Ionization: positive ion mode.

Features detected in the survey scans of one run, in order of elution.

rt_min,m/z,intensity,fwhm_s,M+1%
14.56,186.985,2.7e1,8,-
14.57,506.251,7.4e1,7,-
14.57,243.882,3.5e1,4,-
14.57,521.217,2.7e1,13,-
14.57,948.530,2.6e1,11,-
14.57,540.546,1.4e1,8,-
14.58,290.610,6.8e1,18,30
14.58,1022.450,5.9e1,13,-
14.58,988.512,3.5e1,5,-
14.58,786.516,3.5e1,3,-
14.59,542.188,4.6e1,7,-
14.59,521.227,3.9e1,4,-
14.59,484.266,3.0e1,4,-
14.59,780.302,1.9e1,3,-
14.59,145.953,1.8e1,3,-
14.59,578.560,1.6e1,6,-
14.59,568.144,1.4e1,7,-
14.60,312.265,7.5e1,5,-
14.60,449.255,6.8e1,7,-
14.60,1121.367,2.5e1,5,-
14.60,968.539,2.4e1,3,-
14.60,705.446,1.4e1,4,-
14.60,184.987,5.1e1,10,-
14.60,1024.440,3.2e1,8,-
14.60,543.179,3.2e1,4,-
14.60,503.724,1.9e1,4,-
14.60,561.398,1.5e1,6,-
14.60,592.586,1.5e1,5,-
14.61,512.222,4.5e1,6,-
14.61,578.192,4.3e1,14,-
14.61,540.681,2.5e1,4,-
14.61,284.911,1.9e1,6,-
14.61,223.985,1.7e1,5,-
14.62,270.597,5.5e1,16,-
14.62,528.336,4.7e1,4,-
14.62,142.992,2.2e1,10,-
14.63,639.109,5.3e1,9,-
14.63,947.510,4.6e1,13,-
14.63,511.722,3.5e1,6,-
14.63,685.116,2.9e1,13,-
14.63,338.333,1.8e1,5,-
14.63,781.803,1.4e1,4,-
14.64,503.220,3.4e1,10,-
14.64,272.094,2.1e1,9,-
14.65,987.507,6.8e1,16,-
14.65,552.548,2.6e1,2,-
14.65,378.350,1.4e1,5,-
14.65,624.612,1.4e1,4,-
14.65,579.183,1.5e1,4,-
14.66,141.985,3.6e1,7,-
14.66,616.425,1.6e1,6,-
14.67,989.519,3.5e1,6,-
14.67,1024.453,3.3e1,13,-
14.67,502.726,2.0e1,4,-
14.68,352.321,5.1e1,6,-
14.68,144.988,1.6e1,5,-
14.69,139.988,7.3e1,6,-
14.69,625.317,3.8e1,3,-
14.69,497.303,3.8e1,10,-
14.69,389.130,2.2e1,4,-
14.69,640.126,2.0e1,4,-
14.69,538.198,1.9e1,5,-
14.69,1142.551,1.8e1,3,-
14.70,1318.663,7.4e1,4,-
14.70,740.471,5.4e1,3,-
14.70,143.959,5.0e1,7,-
14.70,1101.533,3.6e1,5,82
14.70,388.142,3.4e1,3,-
14.70,582.605,1.6e1,3,-
14.71,367.623,4.6e1,4,-
14.71,588.235,3.9e1,5,-
14.71,1320.671,3.0e1,3,-
14.71,245.886,2.6e1,5,-
14.71,600.405,2.4e1,3,-
14.71,508.491,2.0e1,4,-
14.71,532.349,1.6e1,6,-
14.71,829.381,1.5e1,4,-
14.71,449.257,7.5e1,7,-
14.71,738.380,7.0e1,5,-
14.71,617.413,3.8e1,4,56
14.71,747.409,3.3e1,10,-
14.71,780.279,3.2e1,6,-
14.71,182.965,3.2e1,6,-
14.71,269.177,2.3e1,6,-
14.71,540.696,1.5e1,3,-
14.71,532.463,1.3e1,4,-
14.72,383.183,4.4e1,5,64
14.72,624.309,4.2e1,5,-
14.72,625.308,3.8e1,3,61
14.72,691.445,3.4e1,9,-
14.72,741.490,2.9e1,7,-
14.72,809.513,1.7e1,3,-
14.72,582.214,1.4e1,4,-
14.72,165.989,1.4e1,4,-
14.72,602.559,1.4e1,5,-
14.73,949.528,2.2e1,6,-
14.73,686.138,2.2e1,5,-
14.73,521.221,2.2e1,10,-
14.73,417.247,1.4e1,4,-
14.74,335.274,1.9e1,5,-
14.74,538.180,1.8e1,9,-
14.74,142.997,1.6e1,4,-
14.75,566.544,2.4e1,4,-
14.75,616.410,2.1e1,3,-
14.75,271.599,2.0e1,6,-
14.75,947.522,2.0e1,4,-
14.75,522.488,1.7e1,5,-
14.76,987.508,4.6e1,4,-
14.76,968.538,4.1e1,10,-
14.76,433.229,3.1e1,9,-
14.76,186.979,3.0e1,4,-
14.76,705.382,2.3e1,6,-
14.76,709.442,1.5e1,3,-
14.76,1121.371,1.4e1,4,-
14.76,595.593,1.4e1,5,-
14.76,143.963,5.3e1,4,-
14.76,468.283,2.8e1,11,-
14.76,548.516,1.9e1,3,-
14.76,608.609,1.8e1,6,-
14.76,506.463,1.8e1,5,-
14.76,544.192,1.5e1,7,-
14.77,1023.454,6.0e1,12,-
14.78,511.225,2.8e1,5,-
14.79,727.485,5.6e1,7,-
14.79,110.017,1.4e1,12,-
14.79,512.730,1.4e1,6,-
14.80,989.506,3.1e1,5,-
14.81,1026.445,1.4e1,9,-
14.82,494.471,1.9e1,5,-
14.82,636.631,1.8e1,7,-
14.82,989.525,3.5e1,11,-
14.82,182.961,3.5e1,7,-
14.82,691.423,3.4e1,6,-
14.82,566.563,2.7e1,3,-
14.82,145.955,2.4e1,3,-
14.82,508.477,2.3e1,5,-
14.82,492.449,1.7e1,6,-
14.82,536.178,1.6e1,5,-
14.82,486.285,1.5e1,6,-
14.83,673.426,4.9e1,10,-
14.83,291.612,3.0e1,3,-
14.83,567.557,2.1e1,4,-
14.83,596.588,2.0e1,5,-
14.83,510.493,2.0e1,4,-
14.83,538.195,1.8e1,8,-
14.83,501.380,1.8e1,4,-
14.83,182.188,1.6e1,15,-
14.84,354.333,5.0e1,6,-
14.84,1025.465,2.4e1,4,-
14.84,538.520,2.1e1,6,-
14.84,545.194,1.7e1,6,-
14.85,873.502,5.2e1,6,-
14.85,580.570,2.6e1,8,-
14.85,454.224,2.2e1,4,-
14.85,608.604,2.1e1,7,-
14.85,383.177,1.6e1,3,-
14.86,483.264,3.9e1,7,-
14.86,687.122,3.3e1,7,-
14.86,552.549,2.1e1,7,-
14.86,534.483,1.8e1,3,-
14.87,689.464,2.0e1,5,-
14.87,604.573,1.9e1,4,-
14.87,620.614,1.8e1,4,-
14.87,524.521,1.8e1,4,-
14.88,639.110,2.7e1,3,-
14.88,1026.455,1.5e1,5,-
14.89,594.587,2.5e1,4,-
14.89,608.619,1.9e1,7,-
14.90,186.982,4.3e1,8,-
14.90,549.503,1.8e1,4,-
14.90,563.530,1.5e1,5,-
14.91,968.529,2.1e1,4,-
14.91,617.413,1.9e1,8,-
14.91,114.014,1.8e1,10,-
14.91,518.456,1.4e1,6,-
14.92,245.884,3.8e1,11,-
14.92,540.534,1.8e1,3,-
14.92,313.898,1.4e1,5,-
14.93,468.265,2.2e1,5,-
14.93,543.196,6.0e1,19,-
14.93,969.558,2.9e1,5,-
14.93,991.531,2.4e1,6,-
14.94,641.122,3.4e1,7,-
14.94,524.504,3.0e1,11,-
14.94,580.578,2.4e1,5,-
14.94,617.432,2.0e1,4,-
14.94,534.491,1.9e1,5,-
14.95,380.329,1.5e1,3,-
14.96,142.992,3.0e1,6,-
14.96,641.110,2.8e1,6,-
14.96,554.564,2.4e1,4,-
14.96,546.493,2.0e1,5,45
14.96,457.337,1.9e1,4,-
14.96,538.203,1.9e1,5,-
14.97,520.486,2.9e1,3,-
14.97,624.616,1.8e1,3,-
14.98,114.012,2.0e1,4,-
14.98,598.469,1.9e1,4,-
14.98,549.513,1.5e1,3,-
14.98,186.986,3.4e1,4,-
